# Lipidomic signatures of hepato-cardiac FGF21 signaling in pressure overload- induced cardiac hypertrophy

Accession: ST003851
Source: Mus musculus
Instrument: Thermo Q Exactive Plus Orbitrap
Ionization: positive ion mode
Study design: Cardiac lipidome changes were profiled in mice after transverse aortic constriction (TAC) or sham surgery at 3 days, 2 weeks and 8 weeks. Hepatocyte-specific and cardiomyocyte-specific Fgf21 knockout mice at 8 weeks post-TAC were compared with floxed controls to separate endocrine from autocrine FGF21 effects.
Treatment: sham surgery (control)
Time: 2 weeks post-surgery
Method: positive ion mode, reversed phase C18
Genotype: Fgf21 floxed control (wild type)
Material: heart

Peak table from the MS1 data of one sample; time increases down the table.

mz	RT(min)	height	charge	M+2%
560.3687	2.15	9.7e4	-	-
510.3916	2.16	2.1e5	1	-
494.4043	2.16	1.2e5	-	-
598.4883	2.16	1.0e5	-	-
698.3398	2.16	7.7e4	-	-
682.3630	2.17	7.4e4	-	-
466.3288	2.19	8.3e5	1	-
738.4702	2.20	1.0e5	1	-
488.3107	2.20	8.5e4	1	-
442.3881	2.21	2.7e5	1	-
540.3472	2.21	8.1e4	1	-
554.4630	2.22	1.1e5	-	-
384.3833	2.22	1.1e5	-	-
450.3784	2.22	1.0e5	-	-
478.4103	2.22	8.2e4	-	-
433.2853	2.26	3.5e5	1	-
431.3848	2.26	2.6e5	1	-
228.1957	2.26	2.4e5	1	-
445.4002	2.26	9.8e4	-	-
244.1906	2.26	9.2e4	-	-
510.4372	2.28	1.0e5	-	-
430.3893	2.31	1.3e5	1	-
225.2091	2.34	2.0e5	-	-
623.5729	2.35	1.8e5	1	-
466.4106	2.35	1.1e5	-	-
561.4189	2.37	6.9e4	-	-
484.4365	2.38	1.4e5	1	-
227.2062	2.38	6.7e4	-	-
695.5577	2.39	1.0e5	1	-
348.2820	2.39	7.1e4	-	-
422.3842	2.42	9.0e4	-	-
452.3867	2.43	8.0e4	-	-
503.8587	2.47	8.5e4	2	-
930.4275	2.48	1.9e5	1	17
885.3688	2.48	1.4e5	1	-
902.3956	2.48	1.1e5	1	-
972.4740	2.48	8.1e4	1	-
986.4896	2.48	7.0e4	1	-
328.3212	2.50	4.0e5	1	-
525.8721	2.50	1.8e5	2	-
544.3926	2.50	1.4e5	1	-
239.2248	2.50	9.3e4	-	-
558.4082	2.50	9.0e4	-	-
195.1229	2.52	1.6e5	-	-
340.3936	2.53	1.2e5	-	-
211.1936	2.54	1.6e5	-	-
695.5576	2.56	7.6e4	1	-
478.4106	2.59	3.0e5	1	-
455.3346	2.59	2.9e5	1	-
415.3420	2.59	1.4e5	-	-
492.4262	2.59	1.1e5	-	-
450.3792	2.59	1.1e5	-	-
310.3103	2.59	8.1e4	-	-
284.2946	2.60	2.1e5	-	-
574.3850	2.61	1.3e5	1	-
512.3953	2.61	9.9e4	-	-
454.4257	2.64	1.5e5	1	-
466.3682	2.65	7.4e5	1	-
195.1228	2.65	1.6e5	-	-
456.4049	2.66	7.4e5	1	4
578.4184	2.66	1.2e5	1	-
525.8719	2.66	8.3e4	-	-
628.1956	2.70	4.7e5	1	27
458.4722	2.70	3.9e5	1	-
482.4206	2.70	2.5e5	1	-
656.2267	2.70	1.7e5	1	32
598.4110	2.74	2.4e5	1	-
468.4415	2.77	2.1e5	1	-
602.4344	2.78	7.4e4	-	-
778.5024	2.79	7.2e4	1	-
195.1229	2.80	1.5e5	-	-
659.4824	2.81	7.3e4	2	-
836.5446	2.84	8.8e4	1	-
637.4689	2.86	9.6e4	2	-
195.1228	2.88	1.5e5	-	-
458.4206	2.88	1.3e5	1	-
618.4291	2.89	7.6e4	-	-
450.4307	2.91	9.3e5	1	-
468.4414	2.91	1.8e5	-	-
511.2560	2.91	1.3e5	-	-
615.4558	2.91	9.0e4	2	-
194.1175	2.92	4.7e5	-	-
195.1227	2.92	1.8e5	-	-
770.6682	2.92	8.9e4	-	-
792.5181	2.92	7.5e4	-	-
769.6484	2.95	1.1e6	1	10
746.5962	2.95	8.2e5	-	-
443.2682	2.95	7.6e5	1	-
341.3048	2.95	6.7e5	1	-
557.4439	2.95	6.5e5	-	-
801.5769	2.95	6.4e5	1	10
742.6371	2.95	3.7e5	1	-
770.5361	2.95	3.7e5	1	-
427.2905	2.95	2.9e5	1	-
763.5661	2.95	2.9e5	1	-
838.5600	2.95	2.9e5	1	-
175.9546	2.95	2.6e5	-	-
437.1936	2.95	2.4e5	1	-
768.6515	2.95	2.3e5	-	-
365.3235	2.95	2.0e5	-	-
818.5669	2.95	1.8e5	-	-
174.9567	2.95	1.8e5	-	-
184.9856	2.95	1.6e5	-	-
741.5829	2.95	1.5e5	-	-
453.2537	2.95	1.4e5	-	-
290.2686	2.95	1.3e5	-	-
791.5476	2.95	1.2e5	-	-
463.3375	2.95	1.2e5	-	-
460.2584	2.95	1.2e5	-	-
201.9757	2.95	9.8e4	-	-
785.5997	2.95	9.5e4	1	-
290.1596	2.95	9.2e4	-	-
202.9735	2.95	8.9e4	-	-
593.4426	2.95	8.3e4	2	-
754.5025	2.95	7.3e4	-	-
334.1856	2.95	7.2e4	-	-
359.3155	2.96	8.7e5	1	-
376.3421	2.96	3.2e5	1	-
185.9835	2.96	3.0e5	-	-
229.2273	2.96	1.6e5	-	-
382.3312	2.96	7.7e4	-	-
330.3366	2.96	7.7e4	-	-
783.6639	2.97	1.0e6	1	10
782.6672	2.97	2.2e5	-	-
846.5655	2.97	8.6e4	1	-
844.5491	2.97	7.7e4	-	-
571.4298	3.00	1.0e5	2	-
450.3577	3.05	1.3e6	1	-
492.4047	3.05	1.3e6	1	-
413.2661	3.05	5.5e5	1	-
464.3736	3.05	4.0e5	1	-
549.4166	3.05	1.0e5	2	-
435.3218	3.05	7.9e4	-	-
167.0341	3.05	7.6e4	-	-
539.4424	3.08	1.2e5	-	-
527.4034	3.08	9.6e4	-	-
394.3678	3.10	3.1e5	1	-
371.3153	3.13	4.3e5	1	-
416.3732	3.13	2.8e5	1	-
430.3890	3.13	1.6e5	1	-
505.3895	3.13	8.6e4	2	-
766.5020	3.13	7.4e4	-	-
470.4195	3.14	1.1e5	-	-
538.4230	3.14	7.2e4	-	-
494.3600	3.15	1.6e5	1	-
195.1225	3.15	1.4e5	-	-
500.3711	3.15	7.7e4	-	-
483.4149	3.16	9.6e4	-	-
489.8705	3.16	8.6e4	2	-
483.3761	3.16	6.9e4	-	-
645.4471	3.16	6.6e4	-	-
372.2741	3.18	6.9e4	-	-
667.4603	3.20	1.5e5	2	-
800.6457	3.21	1.3e5	-	-
638.3376	3.23	1.4e6	1	-
679.3640	3.23	1.1e6	1	-
694.3998	3.23	6.5e5	1	-
665.3484	3.23	5.3e5	-	-
643.2926	3.23	2.4e5	-	-
736.4103	3.23	2.1e5	-	-
195.1227	3.23	1.5e5	-	-
858.5278	3.25	6.9e4	-	-
822.5653	3.26	1.6e5	1	-
693.5779	3.26	1.3e5	-	-
486.5034	3.28	4.9e5	1	-
458.4205	3.29	6.7e5	1	-
820.5492	3.29	2.2e5	1	-
844.6724	3.30	8.7e4	-	-
756.6198	3.32	2.2e5	-	-
560.4232	3.33	2.2e5	-	-
490.4254	3.33	1.9e5	1	-
651.6035	3.33	1.1e5	-	-
526.4107	3.33	9.6e4	-	-
411.3442	3.33	8.4e4	-	-
667.4607	3.33	7.9e4	2	-
312.3256	3.33	6.6e4	-	-
662.4101	3.35	1.6e5	-	-
676.4261	3.35	8.5e4	-	-
772.6141	3.35	6.7e4	-	-
759.5650	3.36	1.2e6	1	27
881.5893	3.36	7.3e4	1	-
211.1935	3.40	2.2e5	-	-
512.4676	3.41	7.6e4	-	-
576.4188	3.42	1.3e5	-	-
800.6464	3.42	1.1e5	1	-
712.5941	3.44	3.4e5	1	-
225.2090	3.44	2.5e5	-	-
546.4083	3.45	3.3e5	1	-
584.4529	3.45	1.8e5	-	-
560.4238	3.45	1.7e5	-	-
195.1227	3.45	1.4e5	-	-
504.3606	3.45	1.2e5	-	-
459.3027	3.45	8.4e4	-	-
368.4248	3.48	1.1e6	1	-
822.5651	3.48	5.0e5	1	12
458.4206	3.48	3.1e5	1	-
820.5493	3.49	5.6e5	1	-
838.5599	3.49	2.6e5	1	11
749.5463	3.51	8.3e4	-	-
385.2734	3.52	1.4e6	1	-
884.5437	3.52	1.1e6	1	17
889.4991	3.52	4.4e5	1	-
912.5752	3.52	2.6e5	1	-
867.5173	3.52	1.9e5	1	-
911.4808	3.52	1.6e5	1	-
926.5906	3.52	1.5e5	-	-
968.6376	3.52	1.2e5	-	-
866.5911	3.52	8.1e4	1	-
849.5066	3.52	6.9e4	-	-
702.2138	3.54	5.4e5	1	-
774.5648	3.54	1.3e5	1	-
759.5647	3.54	9.6e4	-	-
497.4675	3.56	1.6e6	1	-
410.3625	3.56	1.2e6	1	-
511.4833	3.56	7.7e5	1	-
455.4204	3.56	6.9e5	1	-
580.4338	3.56	5.9e5	1	-
469.4362	3.56	3.1e5	-	-
606.4493	3.56	1.9e5	1	-
756.6193	3.56	1.5e5	-	-
483.4518	3.56	1.5e5	-	-
154.1225	3.56	1.4e5	-	-
668.5673	3.58	5.1e5	1	-
484.4361	3.59	2.3e5	1	-
806.5340	3.59	8.2e4	1	-
705.5779	3.61	1.2e5	-	-
510.4520	3.61	8.4e4	-	-
772.5489	3.61	7.9e4	1	-
464.3737	3.62	7.2e4	-	-
796.5492	3.63	8.7e4	1	-
762.5075	3.63	7.5e4	-	-
195.1228	3.64	1.4e5	-	-
778.5024	3.64	1.2e5	1	-
798.5655	3.66	9.5e4	1	-
478.4258	3.66	9.3e4	-	-
338.3413	3.70	1.5e6	1	-
860.5442	3.70	1.3e5	1	-
361.2735	3.70	8.7e4	-	-
712.5941	3.72	1.9e5	1	-
788.5237	3.72	7.6e4	1	-
410.3182	3.73	1.3e5	-	-
624.5420	3.74	6.7e5	1	-
804.5187	3.74	7.9e4	1	-
809.5527	3.76	6.8e4	-	-
886.5604	3.77	1.4e5	1	-
387.2894	3.77	1.1e5	-	-
891.5161	3.77	7.1e4	-	-
473.2649	3.80	1.8e5	1	-
806.5701	3.80	1.3e5	1	-
176.1393	3.80	9.3e4	-	-
784.5285	3.80	7.2e4	1	-
217.1046	3.80	6.9e4	-	-
836.5446	3.83	9.0e5	1	-
337.2733	3.83	8.2e5	1	-
385.2737	3.83	6.7e5	1	-
841.4999	3.83	4.8e5	1	14
864.5758	3.83	2.9e5	1	-
819.5180	3.83	2.1e5	1	-
863.4818	3.83	1.7e5	1	-
878.5914	3.83	1.6e5	1	-
195.1227	3.83	1.4e5	-	-
920.6382	3.83	1.2e5	1	-
906.6227	3.83	8.3e4	1	-
801.5077	3.83	8.0e4	-	-
521.4319	3.87	1.7e5	1	-
511.4839	3.87	1.2e5	-	-
424.3786	3.87	9.4e4	-	-
826.5390	3.88	1.0e6	1	15
195.1228	3.88	1.4e5	-	-
665.5105	3.88	1.3e5	1	-
593.4893	3.88	8.5e4	-	-
668.5677	3.91	1.9e5	1	-
580.5156	3.95	7.9e5	1	-
582.8876	3.95	6.8e4	2	-
488.8819	3.97	8.8e4	2	-
239.2246	4.00	1.1e5	-	-
962.7410	4.03	1.1e6	1	18
321.5848	4.03	4.6e5	3	-
838.5601	4.05	1.7e5	1	20
594.4497	4.05	1.1e5	1	-
784.4916	4.08	3.0e5	1	12
360.2379	4.08	1.2e5	-	-
213.1905	4.08	7.9e4	-	-
344.2944	4.09	1.3e5	-	-
387.2891	4.09	6.9e4	-	-
612.1637	4.10	1.1e5	1	-
856.5130	4.10	8.3e4	1	-
336.2597	4.12	7.9e5	3	-
848.5806	4.12	8.4e4	1	-
195.1228	4.13	1.5e5	-	-
227.2061	4.13	8.6e4	-	-
624.5414	4.14	2.0e5	1	-
801.5530	4.14	1.3e5	1	-
829.5842	4.14	8.8e4	1	-
828.5652	4.14	7.5e4	1	-
470.4722	4.15	9.1e4	-	-
337.2732	4.17	7.3e5	1	-
788.5443	4.17	2.6e5	1	-
793.4998	4.17	2.0e5	1	-
816.5758	4.17	8.8e4	1	-
771.5181	4.17	8.7e4	1	-
815.4818	4.17	8.3e4	1	-
882.5288	4.18	2.5e5	1	17
536.4892	4.21	6.8e5	1	-
195.1228	4.23	1.4e5	-	-
802.5390	4.25	1.3e6	1	13
824.5209	4.25	9.0e4	1	-
874.5365	4.27	1.6e5	1	-
496.4727	4.28	2.3e5	1	-
778.5388	4.29	5.7e5	1	12
796.5491	4.29	1.0e5	1	-
412.8073	4.32	1.9e5	-	-
832.5125	4.32	9.0e4	1	-
1006.7665	4.35	1.5e6	1	19
336.2596	4.35	2.6e5	3	-
623.5036	4.35	1.6e5	1	-
900.5594	4.35	1.4e5	1	-
905.5148	4.35	9.5e4	1	-
597.4877	4.35	7.2e4	-	-
850.5957	4.38	2.1e5	1	-
752.5225	4.40	1.4e5	1	-
340.3204	4.41	4.6e5	1	-
848.5795	4.41	2.5e5	1	-
787.5958	4.41	2.4e5	1	28
867.5938	4.41	8.9e4	-	-
836.5432	4.41	7.5e4	-	-
580.5144	4.44	1.4e5	1	-
823.6048	4.45	1.3e6	1	14
412.3055	4.45	7.1e5	2	-
693.5412	4.45	3.9e5	1	-
850.5354	4.46	9.5e5	1	8
514.5345	4.46	5.5e5	1	-
776.2324	4.46	2.9e5	1	51
935.5132	4.46	1.1e5	1	-
803.2438	4.46	7.0e4	-	-
186.0580	4.48	6.9e5	-	-
599.5037	4.49	3.4e5	1	-
876.5595	4.49	2.4e5	1	-
881.5148	4.49	1.4e5	-	-
859.5327	4.49	1.2e5	1	-
475.2974	4.49	9.5e4	-	-
760.4917	4.49	8.6e4	1	-
832.4888	4.49	8.1e4	1	-
810.5075	4.51	5.8e5	1	14
618.4649	4.51	3.2e5	1	-
632.4805	4.51	1.8e5	1	-
195.1226	4.51	1.5e5	-	-
576.4183	4.51	8.0e4	-	-
728.5228	4.53	2.1e5	1	-
866.5906	4.53	1.5e5	-	-
522.4649	4.54	1.4e6	1	-
536.4805	4.54	9.5e5	1	-
435.3597	4.54	5.0e5	1	-
492.4623	4.54	4.5e5	1	-
838.5597	4.54	3.8e5	1	13
480.4177	4.54	2.5e5	1	-
494.4333	4.54	1.4e5	-	-
508.4491	4.54	8.9e4	-	-
562.5408	4.54	8.5e4	-	-
339.2889	4.56	2.7e5	1	-
385.2734	4.56	1.8e5	1	-
843.5150	4.57	1.0e5	1	-
724.5071	4.57	9.8e4	-	-
752.5384	4.59	2.8e5	1	-
710.4911	4.59	1.7e5	1	-
723.4866	4.59	1.4e5	1	-
766.5539	4.59	1.3e5	1	-
647.4227	4.59	7.3e4	-	-
717.5543	4.60	9.5e4	1	-
195.1226	4.61	1.4e5	-	-
820.5495	4.61	7.1e4	-	-
608.4653	4.62	5.7e5	1	6
806.5336	4.62	1.7e5	1	-
525.4993	4.64	7.2e5	1	-
438.3938	4.64	4.6e5	1	-
539.5150	4.64	3.7e5	1	-
483.4520	4.64	2.8e5	1	-
497.4677	4.64	1.4e5	-	-
866.5697	4.67	9.8e4	1	-
868.5102	4.67	9.2e4	1	-
933.6323	4.69	2.7e5	1	18
863.5550	4.69	2.2e5	1	-
947.6480	4.69	1.7e5	1	-
647.5034	4.69	1.5e5	1	-
905.6012	4.69	1.3e5	1	-
796.5488	4.69	1.2e5	1	-
167.1181	4.69	1.2e5	-	-
846.5281	4.69	7.5e4	1	-
808.4885	4.70	8.6e5	1	12
830.4704	4.70	2.2e5	1	-
891.5854	4.70	1.7e5	1	-
512.4671	4.70	1.2e5	1	-
900.5534	4.72	1.2e6	1	18
472.4355	4.72	4.9e5	1	-
427.3776	4.72	4.0e5	1	-
486.4511	4.72	2.4e5	-	-
936.6219	4.72	2.1e5	1	-
514.4827	4.72	1.4e5	-	-
916.5244	4.72	1.4e5	1	-
444.4041	4.72	1.3e5	-	-
